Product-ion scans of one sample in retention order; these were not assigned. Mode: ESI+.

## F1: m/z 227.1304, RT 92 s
m_z = [165.092,195.097,195.067,151.074,199.138,151.048,196.002,210.173,165.168]
rel_int = [100.0,37.0,36.5,20.9,11.2,9.6,7.5,6.6,2.7]

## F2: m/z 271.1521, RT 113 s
m_z = [165.089,166.088,139.085,195.098,124.060,120.043,166.125]
rel_int = [100.0,32.8,23.3,12.4,7.0,3.1,2.5]

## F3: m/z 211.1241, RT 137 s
m_z = [211.126,182.084,154.062,195.078,182.143,134.067,154.108]
rel_int = [100.0,12.3,12.2,4.1,1.1,1.0,0.7]

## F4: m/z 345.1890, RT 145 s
m_z = [177.090,163.069,121.046,148.062,163.126]
rel_int = [100.0,41.8,15.8,5.4,2.2]

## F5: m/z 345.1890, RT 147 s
m_z = [207.099,163.072,177.087,164.068,208.099,181.080,283.150,239.123,208.114,177.204,205.936,239.983,268.071,207.161,207.214,176.043,177.134]
rel_int = [100.0,53.9,48.9,28.2,17.6,14.8,14.2,13.5,8.3,6.2,4.6,3.8,3.5,3.5,2.8,2.6,2.3]

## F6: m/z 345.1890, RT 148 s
m_z = [207.099,163.073,165.085,209.116,177.087,239.124,283.138,176.112,208.094,176.195,207.021,313.156,193.080,253.130,271.816,284.139,313.178,207.176,165.128]
rel_int = [100.0,55.0,27.7,25.3,22.9,18.9,18.8,14.2,14.2,12.3,10.3,8.6,7.0,6.2,5.7,4.6,4.0,3.1,2.7]

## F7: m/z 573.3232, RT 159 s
m_z = [315.178,283.149,541.290,227.115,510.259,509.263,542.300,403.211,371.060,544.077,510.033,206.146,315.257,227.140,542.267]
rel_int = [100.0,54.2,21.4,16.0,14.2,10.8,10.6,6.7,4.9,4.2,3.8,3.7,3.7,2.5,2.5]

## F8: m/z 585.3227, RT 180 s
m_z = [195.095,239.128,271.149,283.154,553.277,282.916,585.320,196.099,191.806,271.190,191.238,268.903,177.088,239.813,283.337,420.718,206.036]
rel_int = [100.0,78.9,77.9,75.9,39.3,30.8,30.7,28.0,14.0,11.2,10.3,8.6,8.5,7.5,7.0,6.5,4.7]

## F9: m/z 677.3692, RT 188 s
m_z = [271.148,195.098,521.271,359.205,283.150,313.158,627.320,163.074,615.331,583.328,329.666,645.554,359.426,361.138,301.154,553.296,329.193,583.622,560.553,359.244,645.334,373.456,583.418,584.068,249.175,583.776,142.998,614.217]
rel_int = [100.0,51.5,50.4,49.7,44.1,43.2,36.3,18.6,15.4,15.0,14.5,13.9,13.6,12.5,11.1,10.3,9.8,9.7,9.0,7.9,7.7,6.9,6.8,6.5,6.4,5.6,5.5,5.0]

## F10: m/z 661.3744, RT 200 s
m_z = [207.100,209.116,239.120,177.088,283.148,253.139,163.068,209.143,207.176,165.040,461.801,115.852,293.057,253.170,425.313,586.703,209.175,444.300]
rel_int = [100.0,72.0,56.8,30.9,25.7,25.0,22.9,19.5,12.4,5.2,4.5,4.0,3.5,3.2,3.0,2.5,2.5,2.5]

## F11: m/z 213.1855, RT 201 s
m_z = [213.188,141.126,151.073,195.178,141.149,174.982,151.099,151.129,189.960]
rel_int = [100.0,34.5,30.3,25.5,8.7,7.0,5.5,5.2,2.2]

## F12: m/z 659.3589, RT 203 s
m_z = [283.149,659.358,627.328,521.274,345.192,177.084,521.301,299.170,599.597,598.339,629.358,239.260,475.234,283.188,598.717,359.205]
rel_int = [100.0,67.9,27.0,26.7,23.4,12.9,11.5,10.6,9.4,8.9,8.4,8.3,5.0,4.0,3.2,2.7]

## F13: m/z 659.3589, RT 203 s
m_z = [283.152,207.099,177.077,359.204,345.192,239.134,315.178,358.134,551.283,359.239,598.596,627.335,345.243,598.789,281.744,285.754,597.524,598.553,593.957,283.240]
rel_int = [100.0,45.3,32.8,32.4,23.5,22.8,21.3,9.8,6.7,6.3,6.0,6.0,5.3,4.5,4.2,4.0,3.9,3.7,3.5,2.5]

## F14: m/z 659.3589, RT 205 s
m_z = [659.357,315.175,597.300,285.165,597.326,598.367,207.098,629.331,445.244,627.325,624.807,359.701,491.254,445.305]
rel_int = [100.0,34.6,20.8,15.2,12.6,10.0,8.1,7.5,6.4,5.0,4.5,2.7,2.6,1.8]

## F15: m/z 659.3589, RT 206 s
m_z = [283.148,207.097,359.203,269.137,628.314,551.274,491.268,628.363,156.145,177.102,283.217]
rel_int = [100.0,47.2,20.9,8.9,6.7,5.7,4.3,4.1,4.0,3.6,3.2]

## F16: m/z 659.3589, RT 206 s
m_z = [177.087,207.098,283.152,543.921,194.247,207.266,207.156,164.172,177.139]
rel_int = [100.0,79.1,25.0,4.5,4.5,4.2,3.9,2.6,2.3]

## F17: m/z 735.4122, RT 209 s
m_z = [283.150,673.378,329.198,445.225,415.207,521.269,551.253,284.156,313.161,359.212,491.262,283.081,207.106,439.727,237.123,547.954,551.364,552.290,360.218,207.266,357.018,283.316,415.268,674.349,359.264]
rel_int = [100.0,35.0,30.9,28.1,25.5,16.3,14.4,12.2,12.0,11.0,10.2,8.3,7.6,6.3,5.7,5.6,5.6,5.3,5.2,4.9,4.6,2.6,2.6,2.3,2.3]

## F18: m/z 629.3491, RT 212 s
m_z = [315.180,283.153,629.342,207.096,315.822,315.374,284.149,283.246,626.153,315.864,177.162,283.206]
rel_int = [100.0,70.2,41.7,15.3,9.2,5.9,5.6,5.5,4.4,3.9,3.8,3.5]

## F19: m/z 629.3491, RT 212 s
m_z = [207.098,283.148,177.085,315.177,253.142,284.162,208.993,316.160,208.089,275.009,284.893,207.137,283.334,283.352,315.901,284.105,315.246,177.132,283.253,253.202]
rel_int = [100.0,63.1,57.9,21.8,21.1,12.5,7.2,7.0,6.7,6.1,5.4,5.4,4.9,3.5,3.2,3.1,2.8,2.2,2.2,2.1]

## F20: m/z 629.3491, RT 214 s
m_z = [315.172,283.154,629.343,315.660,322.053,315.728,315.221,283.721,315.345,283.219]
rel_int = [100.0,70.4,16.7,13.2,7.6,5.0,4.9,4.4,4.4,2.8]

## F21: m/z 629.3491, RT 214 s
m_z = [283.152,207.101,253.142,177.085,315.137,208.260,253.111,317.803,284.007,283.217,283.264,282.263,285.876]
rel_int = [100.0,29.9,23.2,12.4,6.4,6.4,6.1,5.7,5.4,2.9,2.6,2.6,2.3]

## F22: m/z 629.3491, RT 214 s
m_z = [207.098,177.086,177.041,253.141,205.891,284.166,177.130,178.063,207.162]
rel_int = [100.0,71.5,12.1,5.9,4.1,4.0,3.7,3.3,2.4]

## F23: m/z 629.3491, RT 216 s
m_z = [283.152,177.090,315.182,207.102,284.148,498.181,207.051,177.150,575.539,439.151]
rel_int = [100.0,53.3,27.8,22.9,20.8,5.3,3.7,3.5,2.5,2.0]

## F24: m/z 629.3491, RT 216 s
m_z = [177.088,207.103,177.053,208.103,254.144,176.856,177.973,283.160,177.153]
rel_int = [100.0,35.5,17.3,13.1,8.4,7.7,7.6,2.4,2.3]

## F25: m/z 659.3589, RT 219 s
m_z = [283.154,283.179,345.189,207.100,177.085,360.202,253.136,177.111,283.888,207.165,269.131,161.013,360.260]
rel_int = [100.0,66.4,54.9,51.7,30.6,27.8,10.0,9.4,5.2,4.0,3.2,3.1,2.6]

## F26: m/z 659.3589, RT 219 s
m_z = [177.088,207.096,269.143,177.124,283.153,207.191,207.207,223.176,381.658,344.952]
rel_int = [100.0,39.7,17.9,11.9,10.6,5.6,5.0,4.0,3.3,2.8]

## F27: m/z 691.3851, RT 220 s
m_z = [283.151,345.190,283.107,253.137,283.252,177.087,227.957,332.091,675.081,283.301,663.746,519.157]
rel_int = [100.0,25.7,18.6,10.0,5.7,4.4,3.0,3.0,3.0,2.5,2.3,2.3]

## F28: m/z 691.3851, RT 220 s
m_z = [283.153,208.105,253.146,284.157,181.121,253.159,267.282,163.807,499.728,208.144,283.129,207.103,283.205,580.248,253.184,337.790,205.931,267.310,661.453]
rel_int = [100.0,47.7,45.7,30.4,29.4,24.8,17.6,12.7,12.7,10.5,10.3,9.5,9.5,8.7,7.2,7.1,5.7,5.4,4.0]

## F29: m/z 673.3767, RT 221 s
m_z = [673.375,359.205,283.152,207.099,360.204,283.199,669.118,177.088,360.287,641.368,207.211,329.121,359.286,207.853]
rel_int = [100.0,47.9,29.4,22.6,17.4,2.9,2.0,1.9,1.6,1.6,1.6,1.4,1.2,1.1]

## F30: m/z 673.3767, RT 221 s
m_z = [283.152,359.204,207.097,177.089,284.156,360.205,177.056,357.104,359.752,207.141,360.882,329.194,283.781,283.216]
rel_int = [100.0,39.9,39.5,17.5,16.9,10.3,5.7,4.2,3.8,3.4,3.4,3.3,2.2,2.2]

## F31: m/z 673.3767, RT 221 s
m_z = [177.088,207.100,283.157,208.102,207.063,205.836,177.135,177.218]
rel_int = [100.0,72.6,12.8,9.3,4.9,4.1,3.4,2.4]

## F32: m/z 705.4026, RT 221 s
m_z = [673.371,359.202,674.374,283.151,677.811,675.786,360.201,207.092,359.251,677.660,359.156,673.944,669.320,669.073,598.329,285.137,669.190,673.757]
rel_int = [100.0,28.7,25.5,14.2,5.3,4.1,3.3,3.2,3.1,2.7,2.5,2.3,2.3,2.3,2.3,2.2,2.1,2.0]

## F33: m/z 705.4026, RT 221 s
m_z = [283.150,359.204,207.100,673.371,178.088,360.211,283.732,284.154,163.072,283.692,283.711,359.139,207.146,358.335,359.739,359.389]
rel_int = [100.0,78.7,39.6,22.1,15.8,14.5,8.8,8.4,7.5,6.9,6.9,5.0,3.3,2.7,2.4,2.1]

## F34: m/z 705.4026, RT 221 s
m_z = [207.099,177.088,283.152,329.196,253.138,176.205,283.791,177.124]
rel_int = [100.0,32.8,12.8,8.1,6.1,2.7,2.7,2.1]

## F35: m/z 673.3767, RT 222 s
m_z = [673.376,283.152,359.200,177.092,207.097,207.115,177.127,282.217,669.406,284.847,357.749,366.977,599.345,670.225]
rel_int = [100.0,64.9,31.6,26.3,13.9,5.2,4.5,3.5,2.5,2.5,2.1,1.8,1.7,1.7]

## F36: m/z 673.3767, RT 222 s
m_z = [283.151,359.206,207.099,253.142,360.209,177.090,284.149,329.188,207.136,673.368,452.182,359.165,177.115,207.156,283.215,284.042,284.055,205.956]
rel_int = [100.0,62.0,60.6,21.2,12.3,11.5,9.7,9.1,4.5,3.8,3.2,3.1,2.7,2.5,2.4,2.3,2.2,2.1]

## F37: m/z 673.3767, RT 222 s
m_z = [177.087,207.099,283.150,253.141,207.181,283.193,212.173]
rel_int = [100.0,97.2,31.6,20.1,5.5,2.7,2.1]

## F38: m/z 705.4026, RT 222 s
m_z = [673.374,359.202,283.153,673.312,597.316,207.097,673.463,674.377,599.465,671.749,674.087,674.575]
rel_int = [100.0,50.0,20.9,6.6,6.1,4.8,4.5,4.1,3.0,2.9,2.9,2.1]

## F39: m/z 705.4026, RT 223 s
m_z = [283.151,207.097,359.209,177.091,673.384,281.867,284.165,253.136,283.264,283.090,359.267]
rel_int = [100.0,26.4,24.2,22.3,10.6,3.8,3.4,3.0,2.4,2.2,2.0]

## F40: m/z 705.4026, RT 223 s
m_z = [207.098,177.089,178.088,283.149,177.227,254.144,253.139,206.013,283.182,253.159,177.144]
rel_int = [100.0,39.7,16.4,12.8,9.3,8.9,6.9,4.9,3.9,3.5,2.9]

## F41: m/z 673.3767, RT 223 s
m_z = [673.371,359.204,360.197,253.134,597.313,221.116,283.163,359.779,668.865,391.141,359.270,361.663,359.363,469.942,328.208,221.148,357.275]
rel_int = [100.0,50.0,16.4,12.5,10.9,8.7,7.2,4.6,3.5,2.5,1.6,1.5,1.4,1.4,1.2,1.1,1.1]

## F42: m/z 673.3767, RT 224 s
m_z = [283.152,359.201,207.097,208.099,177.088,205.822,281.691,283.770,329.326,283.721,283.240]
rel_int = [100.0,40.1,18.9,8.9,6.2,5.4,4.9,3.6,3.6,3.6,2.6]

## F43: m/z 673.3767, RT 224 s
m_z = [207.100,177.088,193.119,283.172,207.181]
rel_int = [100.0,76.3,28.7,26.3,7.0]

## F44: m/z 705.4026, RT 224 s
m_z = [207.099,359.202,283.152,283.118,674.375,284.164,360.205,284.134,674.421,359.286,281.971]
rel_int = [100.0,90.7,73.9,22.6,14.4,11.5,11.0,5.9,5.3,4.7,3.8]

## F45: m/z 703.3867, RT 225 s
m_z = [703.380,359.202,283.149,329.199,207.102,207.903,388.014,673.365,283.188,551.293,359.699]
rel_int = [100.0,73.4,41.9,9.6,8.4,8.1,6.3,6.0,5.1,2.7,2.7]

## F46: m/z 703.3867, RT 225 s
m_z = [207.099,177.087,283.146,178.166,207.066,208.099,207.156,253.136,283.275,206.151,177.125,329.180,177.820,207.176]
rel_int = [100.0,46.4,15.0,6.4,5.3,4.7,4.1,3.9,3.9,3.7,3.3,2.4,2.4,2.1]

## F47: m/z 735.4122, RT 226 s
m_z = [359.206,207.097,283.151,283.060,703.380,177.086,284.149,703.950,703.537,171.071,237.105,704.367,287.806,283.951,207.156,359.740,283.097,359.277,359.334,283.236,704.615,393.308]
rel_int = [100.0,64.3,48.6,31.1,17.3,11.8,9.6,9.6,9.5,8.8,8.5,7.1,6.8,6.0,4.6,4.0,4.0,3.8,3.6,2.1,2.1,2.0]

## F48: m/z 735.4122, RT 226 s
m_z = [207.101,177.089,283.153,206.011,207.157,253.132,177.148,208.103,176.228,540.680,223.909,283.187,284.155,206.031]
rel_int = [100.0,56.3,23.4,9.0,5.0,4.9,4.1,4.1,3.8,3.5,3.2,3.0,3.0,2.6]

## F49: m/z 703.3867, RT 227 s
m_z = [283.149,359.200,329.193,207.098,177.095,360.243,177.111,283.211,207.121,283.328,285.317,359.653]
rel_int = [100.0,56.9,39.2,31.7,14.2,9.3,6.4,5.0,4.9,4.4,4.0,3.4]

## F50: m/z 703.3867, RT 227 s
m_z = [177.085,207.098,283.147,330.185,281.895,414.270]
rel_int = [100.0,88.5,43.5,19.8,10.1,7.3]

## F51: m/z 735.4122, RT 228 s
m_z = [283.152,359.203,704.392,207.101,284.155,360.201,329.202,284.184,283.229,181.186,363.285,703.740,207.132,151.844,359.297]
rel_int = [100.0,42.1,24.9,24.8,22.3,21.5,17.5,9.5,7.1,6.6,6.1,4.1,4.1,3.5,2.6]

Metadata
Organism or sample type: Salinispora fenicalii
Instrument: 6520 Quadrupole Time-of-Flight LC/MS
Study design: Twenty-one Salinispora strains were grown in A1 medium in triplicate and extracted with ethyl acetate after 7 and 12 days of culture. The study profiles chemical diversity (chemotyping) across species and strains, with medium blanks as controls.
Preparation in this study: Cultures grown in A1 medium, extracted with ethyl acetate at day 7 and 12; LC-MS on an Agilent 6520 Q-TOF, positive ionization.
Strain: CNR_942
Extract: ethyl acetate
Setting: isolation site: Palau
Medium: A1 medium
Time: day 7
Study: Salinispora chemotyping project
